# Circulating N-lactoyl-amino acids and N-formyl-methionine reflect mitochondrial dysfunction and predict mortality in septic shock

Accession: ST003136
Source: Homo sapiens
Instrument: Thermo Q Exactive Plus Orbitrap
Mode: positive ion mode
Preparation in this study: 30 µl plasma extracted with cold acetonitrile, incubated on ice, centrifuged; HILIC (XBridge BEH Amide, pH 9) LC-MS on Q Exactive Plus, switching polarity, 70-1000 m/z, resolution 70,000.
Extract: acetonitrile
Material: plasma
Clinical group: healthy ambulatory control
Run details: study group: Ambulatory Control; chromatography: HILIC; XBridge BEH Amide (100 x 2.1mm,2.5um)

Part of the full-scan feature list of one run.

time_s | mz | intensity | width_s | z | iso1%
219 | 311.548 | 4.2e4 | 21 | - | -
219 | 267.979 | 4.2e4 | 7 | - | -
219 | 871.076 | 4.0e4 | 16 | - | -
219 | 392.050 | 4.0e4 | 21 | - | -
219 | 343.041 | 3.1e4 | 17 | - | -
220 | 100.051 | 8.3e5 | 10 | - | -
220 | 157.072 | 6.2e5 | 12 | 1 | 5
220 | 243.134 | 5.0e5 | 9 | 1 | 11
220 | 389.056 | 3.4e5 | 20 | - | -
220 | 414.300 | 2.4e5 | 7 | 1 | 27
220 | 207.113 | 2.4e5 | 10 | 1 | 11
220 | 332.243 | 1.9e5 | 10 | 1 | 25
220 | 88.063 | 7.3e4 | 24 | - | -
220 | 301.139 | 5.7e4 | 9 | - | -
220 | 449.047 | 5.0e4 | 12 | - | -
220 | 141.999 | 4.7e4 | 9 | - | -
220 | 394.046 | 3.8e4 | 17 | - | -
220 | 71.037 | 3.6e4 | 22 | - | -
221 | 147.076 | 9.0e5 | 5 | - | -
221 | 448.050 | 8.8e5 | 15 | - | -
221 | 391.053 | 7.9e5 | 20 | - | -
221 | 177.043 | 7.7e5 | 20 | - | -
221 | 499.056 | 7.6e5 | 11 | - | -
221 | 393.050 | 7.0e5 | 20 | - | -
221 | 285.047 | 6.0e5 | 20 | - | -
221 | 136.076 | 5.9e5 | 6 | - | -
221 | 319.165 | 5.9e5 | 7 | 1 | 18
221 | 497.059 | 5.7e5 | 12 | - | -
221 | 501.053 | 5.4e5 | 14 | - | -
221 | 442.059 | 4.8e5 | 20 | - | -
221 | 190.097 | 4.2e5 | 5 | - | -
221 | 395.047 | 4.0e5 | 20 | - | -
221 | 283.050 | 3.9e5 | 20 | - | -
221 | 266.116 | 3.7e5 | 6 | - | -
221 | 450.047 | 3.6e5 | 15 | - | -
221 | 127.050 | 3.4e5 | 12 | 1 | 10
221 | 707.075 | 3.4e5 | 21 | 1 | 12
221 | 83.060 | 2.6e5 | 29 | - | -
221 | 503.050 | 2.4e5 | 14 | - | -
221 | 721.054 | 2.3e5 | 22 | - | -
221 | 554.056 | 2.3e5 | 21 | 1 | 44
221 | 171.076 | 2.3e5 | 6 | - | -
221 | 495.062 | 2.3e5 | 14 | - | -
221 | 344.041 | 2.2e5 | 20 | - | -
221 | 101.071 | 2.0e5 | 8 | - | -
221 | 102.055 | 1.8e5 | 24 | - | -
221 | 148.043 | 1.7e5 | 9 | - | -
221 | 607.058 | 1.6e5 | 15 | 1 | 21
221 | 660.063 | 1.6e5 | 10 | - | -
221 | 397.044 | 1.4e5 | 20 | - | -
221 | 292.158 | 1.4e5 | 7 | - | -
221 | 219.113 | 1.4e5 | 5 | - | -
221 | 550.061 | 1.3e5 | 21 | - | -
221 | 289.041 | 1.3e5 | 20 | - | -
221 | 79.006 | 1.3e5 | 14 | - | -
221 | 92.057 | 1.2e5 | 5 | - | -
221 | 323.171 | 1.2e5 | 16 | - | -
221 | 658.066 | 1.1e5 | 12 | - | -
221 | 662.060 | 1.1e5 | 10 | - | -
221 | 173.071 | 1.0e5 | 6 | - | -
221 | 452.044 | 9.9e4 | 15 | - | -
221 | 603.063 | 8.7e4 | 10 | 1 | 32
221 | 445.053 | 8.3e4 | 14 | - | -
221 | 656.069 | 7.4e4 | 10 | - | -
221 | 220.097 | 7.2e4 | 5 | - | -
221 | 71.060 | 7.1e4 | 24 | - | -
221 | 79.672 | 6.1e4 | 20 | - | -
221 | 271.226 | 5.9e4 | 17 | - | -
221 | 154.061 | 3.9e4 | 36 | - | -
221 | 299.258 | 3.5e4 | 12 | - | -
221 | 297.242 | 3.3e4 | 12 | - | -
221 | 167.081 | 3.1e4 | 25 | - | -
222 | 74.096 | 4.6e5 | 11 | - | -
222 | 302.123 | 2.0e5 | 8 | - | -
222 | 301.118 | 1.9e5 | 17 | - | -
222 | 76.039 | 1.9e5 | 11 | - | -
222 | 124.039 | 1.8e5 | 22 | - | -
222 | 551.061 | 1.6e5 | 20 | - | -
222 | 205.064 | 1.6e5 | 7 | - | -
222 | 605.061 | 1.4e5 | 15 | 1 | 37
222 | 98.060 | 1.2e5 | 17 | - | -
222 | 456.331 | 1.1e5 | 6 | - | -
222 | 872.076 | 8.8e4 | 16 | 1 | 81
222 | 447.050 | 8.8e4 | 10 | - | -
222 | 128.045 | 8.7e4 | 15 | - | -
222 | 319.129 | 8.7e4 | 6 | - | -
222 | 505.047 | 8.4e4 | 12 | - | -
222 | 108.081 | 8.0e4 | 10 | - | -
222 | 118.050 | 7.4e4 | 30 | - | -
222 | 145.069 | 6.0e4 | 15 | - | -
222 | 217.107 | 5.9e4 | 26 | - | -
222 | 876.070 | 5.4e4 | 20 | - | -
222 | 111.044 | 5.3e4 | 15 | - | -
222 | 154.050 | 5.0e4 | 12 | - | -
222 | 192.065 | 4.9e4 | 6 | - | -
222 | 140.045 | 4.3e4 | 11 | - | -
222 | 137.060 | 4.3e4 | 20 | - | -
222 | 235.108 | 4.1e4 | 10 | - | -
222 | 302.103 | 3.7e4 | 10 | - | -
222 | 173.081 | 3.7e4 | 13 | - | -
222 | 254.139 | 3.5e4 | 12 | - | -
222 | 151.075 | 3.4e4 | 16 | - | -
222 | 417.554 | 3.3e4 | 12 | - | -
222 | 173.092 | 3.3e4 | 25 | - | -
222 | 269.211 | 3.1e4 | 20 | - | -
224 | 170.117 | 8.7e5 | 6 | 1 | 11
224 | 188.128 | 2.8e5 | 6 | - | -
224 | 123.055 | 2.6e5 | 14 | - | -
224 | 155.056 | 2.4e5 | 6 | - | -
224 | 153.041 | 2.3e5 | 10 | - | -
224 | 142.123 | 2.1e5 | 6 | - | -
224 | 204.087 | 2.0e5 | 6 | - | -
224 | 272.185 | 2.0e5 | 8 | 1 | 19
224 | 198.062 | 1.9e5 | 4 | - | -
224 | 144.982 | 1.5e5 | 27 | - | -
224 | 246.124 | 1.4e5 | 10 | - | -
224 | 146.081 | 1.3e5 | 5 | - | -
224 | 141.066 | 1.2e5 | 17 | - | -
224 | 203.048 | 1.2e5 | 4 | - | -
224 | 138.055 | 1.1e5 | 13 | - | -
224 | 124.112 | 1.1e5 | 5 | - | -
224 | 126.022 | 9.8e4 | 7 | - | -
224 | 160.097 | 9.5e4 | 5 | - | -
224 | 152.071 | 9.2e4 | 53 | - | -
224 | 151.039 | 9.1e4 | 5 | - | -
224 | 153.091 | 8.9e4 | 8 | - | -
224 | 100.039 | 7.8e4 | 43 | - | -
224 | 190.107 | 7.6e4 | 10 | - | -
224 | 239.091 | 7.4e4 | 5 | - | -
224 | 174.076 | 7.3e4 | 7 | - | -
224 | 125.096 | 6.9e4 | 7 | - | -
224 | 155.045 | 6.6e4 | 5 | - | -
224 | 168.065 | 6.2e4 | 7 | - | -
224 | 135.080 | 5.4e4 | 18 | - | -
224 | 224.091 | 5.3e4 | 5 | - | -
224 | 222.097 | 5.3e4 | 5 | - | -
224 | 155.070 | 5.1e4 | 48 | - | -
224 | 168.032 | 4.9e4 | 12 | - | -
224 | 145.032 | 4.0e4 | 17 | - | -
224 | 131.082 | 3.7e4 | 34 | - | -
224 | 220.064 | 3.7e4 | 5 | - | -
224 | 167.107 | 3.7e4 | 18 | - | -
224 | 156.102 | 3.6e4 | 17 | - | -
224 | 253.216 | 3.5e4 | 19 | - | -
224 | 113.060 | 3.5e4 | 21 | - | -
224 | 109.101 | 3.5e4 | 21 | - | -
224 | 145.061 | 3.5e4 | 33 | - | -
224 | 171.101 | 3.2e4 | 14 | - | -
225 | 125.071 | 3.1e5 | 22 | - | -
225 | 182.048 | 2.3e5 | 5 | - | -
225 | 255.097 | 1.7e5 | 5 | - | -
225 | 85.028 | 1.4e5 | 6 | - | -
225 | 187.071 | 1.3e5 | 7 | - | -
225 | 170.970 | 1.3e5 | 6 | - | -
225 | 186.076 | 1.1e5 | 9 | - | -
225 | 97.076 | 8.5e4 | 12 | - | -
225 | 344.139 | 7.4e4 | 9 | - | -
225 | 146.980 | 6.8e4 | 15 | - | -
225 | 238.107 | 6.4e4 | 6 | - | -
225 | 107.086 | 6.3e4 | 7 | - | -
225 | 126.055 | 6.3e4 | 20 | - | -
225 | 160.060 | 4.8e4 | 7 | - | -
225 | 190.144 | 3.2e4 | 12 | - | -
226 | 271.092 | 3.7e5 | 9 | - | -
226 | 361.165 | 1.4e5 | 7 | - | -
226 | 197.064 | 1.2e5 | 10 | - | -
226 | 175.071 | 9.5e4 | 10 | - | -
226 | 230.102 | 3.8e4 | 20 | - | -
226 | 135.117 | 3.8e4 | 12 | - | -
226 | 185.081 | 3.4e4 | 9 | - | -
226 | 131.058 | 3.1e4 | 7 | - | -
227 | 124.087 | 9.2e5 | 48 | - | -
227 | 466.316 | 6.0e5 | 7 | 1 | 29
227 | 197.001 | 3.5e5 | 7 | - | -
227 | 448.305 | 3.0e5 | 7 | 1 | 29
227 | 254.220 | 3.0e5 | 9 | - | -
227 | 430.295 | 2.9e5 | 7 | 1 | 30
227 | 98.071 | 2.6e5 | 33 | - | -
227 | 85.028 | 2.3e5 | 6 | - | -
227 | 483.342 | 1.3e5 | 6 | - | -
227 | 256.224 | 1.2e5 | 9 | - | -
227 | 412.284 | 1.1e5 | 7 | 1 | 30
227 | 555.310 | 7.6e4 | 5 | - | -
227 | 187.096 | 6.8e4 | 10 | - | -
227 | 172.956 | 6.3e4 | 15 | - | -
227 | 252.125 | 5.6e4 | 7 | - | -
227 | 324.146 | 5.3e4 | 6 | - | -
227 | 210.076 | 4.6e4 | 10 | - | -
227 | 179.093 | 3.3e4 | 10 | - | -
228 | 184.060 | 2.1e5 | 6 | - | -
228 | 633.255 | 1.1e5 | 7 | 1 | 45
228 | 166.050 | 7.3e4 | 6 | - | -
228 | 488.298 | 4.7e4 | 6 | - | -
228 | 286.140 | 4.6e4 | 9 | - | -
228 | 269.059 | 4.3e4 | 5 | - | -
228 | 189.069 | 4.3e4 | 7 | - | -
228 | 201.087 | 4.2e4 | 16 | - | -
230 | 100.112 | 6.8e5 | 9 | 1 | 6
230 | 180.102 | 3.1e5 | 9 | - | -
230 | 100.022 | 2.4e5 | 6 | - | -
